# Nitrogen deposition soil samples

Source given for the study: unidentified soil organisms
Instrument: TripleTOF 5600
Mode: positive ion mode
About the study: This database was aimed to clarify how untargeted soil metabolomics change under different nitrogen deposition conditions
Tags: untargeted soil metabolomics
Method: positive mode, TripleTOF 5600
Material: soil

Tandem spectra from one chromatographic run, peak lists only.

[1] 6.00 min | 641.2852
525.1901:5 454.1592:4 453.1553:24 453.1272:4 434.6870:22 434.1839:100 391.1128:18 367.1477:70 300.1102:87 257.0253:6 233.0760:36 185.0129:5 166.0377:20 119.0865:45

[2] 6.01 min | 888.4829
852.4105:10 852.3853:10 531.2809:13 474.3055:25 474.2809:100 473.1610:12 432.2415:7 417.2234:13 416.2092:19 415.2127:74 367.1557:10 135.0791:15 120.0900:12 119.0861:44

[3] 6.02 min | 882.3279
882.3314:100 748.2692:16 748.2327:14 614.1804:9 470.1429:11 468.1423:10 468.1168:23 467.1645:8 438.1149:11 420.0785:10 415.2118:20 394.0683:12 304.0422:10 261.0214:12

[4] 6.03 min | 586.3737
415.2083:66 295.1148:2 281.1415:14 135.0789:29 129.0569:3 119.0846:100 107.0884:18

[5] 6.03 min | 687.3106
669.4025:100 588.3541:65 585.2559:41 570.3211:40 522.3032:46 516.1639:31 494.3377:90 485.2247:22 453.1725:32 423.2657:55 415.2231:38 376.1923:26 328.1858:18 277.1199:31

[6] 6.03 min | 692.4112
437.2211:31 437.1925:100 415.2151:16 227.1429:3 133.0636:9 119.0897:6

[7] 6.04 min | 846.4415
432.2374:23 415.2102:100 397.1992:2 295.1181:2 281.1382:9 135.0810:7 119.0862:23

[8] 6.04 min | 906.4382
492.2366:34 492.1396:5 491.1515:3 432.2388:21 415.2119:100 397.2143:4 325.1436:3 295.1245:3 281.1387:13 135.0814:11 129.0576:3 119.0861:35 107.0869:2

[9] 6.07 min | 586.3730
415.2178:12 415.2034:22 415.1830:3 281.1374:14 214.2636:8 135.0788:27 133.0651:3 119.0853:100 111.0477:3 107.0857:13

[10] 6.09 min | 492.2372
492.2333:100 457.2155:14 325.1471:39 295.1371:10 221.0937:11 207.1004:11 189.0934:20 177.0920:21 163.0761:49 159.0805:11 147.0826:10 145.0662:42 133.0650:14 107.0504:24

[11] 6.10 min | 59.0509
59.0473:4 53.0064:3 43.0204:100 42.0148:14 41.0411:5

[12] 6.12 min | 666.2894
455.2163:10 455.2011:13 396.1862:3 353.1407:100 321.1288:15 321.1100:49 290.0970:14 289.0876:26 261.0924:9 233.0941:3 199.0793:12 191.0671:17 167.0688:14 161.0565:4

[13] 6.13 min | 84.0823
68.0524:5 57.9363:5 43.0560:12 42.0371:100 41.9166:3 41.0420:32 40.0238:3

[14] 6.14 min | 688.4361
671.4091:7 653.4004:100 506.3340:42 506.3103:6 407.2750:25 407.2603:14 393.2303:9 294.1813:30 294.1689:4 219.1457:3 213.1593:6 195.1150:22 185.1664:5 167.1219:8

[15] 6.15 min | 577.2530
471.2122:13 268.2227:15 245.1098:72 227.0997:55 227.0851:46 209.0782:44 127.0415:41 109.0312:26 83.0520:100 55.0546:9

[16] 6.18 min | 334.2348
140.9176:100

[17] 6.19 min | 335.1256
335.1224:100 147.1160:5 145.1009:14 131.0851:13

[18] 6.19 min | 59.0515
59.0529:13 44.0316:7 43.0214:100 42.8921:5 42.0138:15 41.0427:4

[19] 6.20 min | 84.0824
57.9371:5 43.0576:13 42.0369:100 41.0416:30

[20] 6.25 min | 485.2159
383.1445:100 353.1032:25 351.1247:13 161.0563:3 145.0988:5 129.0679:5

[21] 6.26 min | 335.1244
335.1243:100 79.0531:2

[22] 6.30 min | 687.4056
687.4018:100 670.3865:15 483.1797:26 326.2489:11 279.2281:5

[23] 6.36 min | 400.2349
382.3824:24 354.2185:11 336.2423:47 336.2199:100 236.0987:33 210.0860:24 166.0506:4 135.0183:4 73.0247:5

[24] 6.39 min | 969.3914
969.3947:100 883.3607:7 711.2668:9 625.2510:1 539.2114:2 539.1949:1 453.1712:3

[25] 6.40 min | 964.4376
964.4332:100 947.4334:4 757.3167:3 689.2825:2 603.2472:4 585.2469:3 431.1928:5 413.1862:6 345.1575:3 327.1476:13 259.1197:2 241.1070:7 155.0704:15 69.0360:3

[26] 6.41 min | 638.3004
384.1981:23 384.1662:68 371.1296:100 325.2406:21 305.1267:91 297.0946:27 287.1106:26 273.0909:19 273.0739:19 265.1451:19 208.0692:22 125.1015:17 113.0596:31 80.0537:21

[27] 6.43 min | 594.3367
381.0842:92 328.1624:57 243.2093:98 227.1003:24 163.0737:20 83.0499:100

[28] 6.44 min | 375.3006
151.1147:15 131.0847:14 80.0503:100 67.0525:5

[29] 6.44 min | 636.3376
485.2310:5 485.2125:27 393.2916:5 383.1506:100 368.1224:2 351.1167:4 323.2654:2 323.1255:7 319.0989:13 278.2493:3 229.0901:4 184.0703:3

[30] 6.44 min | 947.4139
947.4208:83 689.3029:60 671.2859:43 585.2634:70 517.2425:16 499.2149:55 431.1723:19 383.1686:12 327.1429:54 259.1107:15 241.1078:77 173.0808:11 155.0702:100 69.0348:28
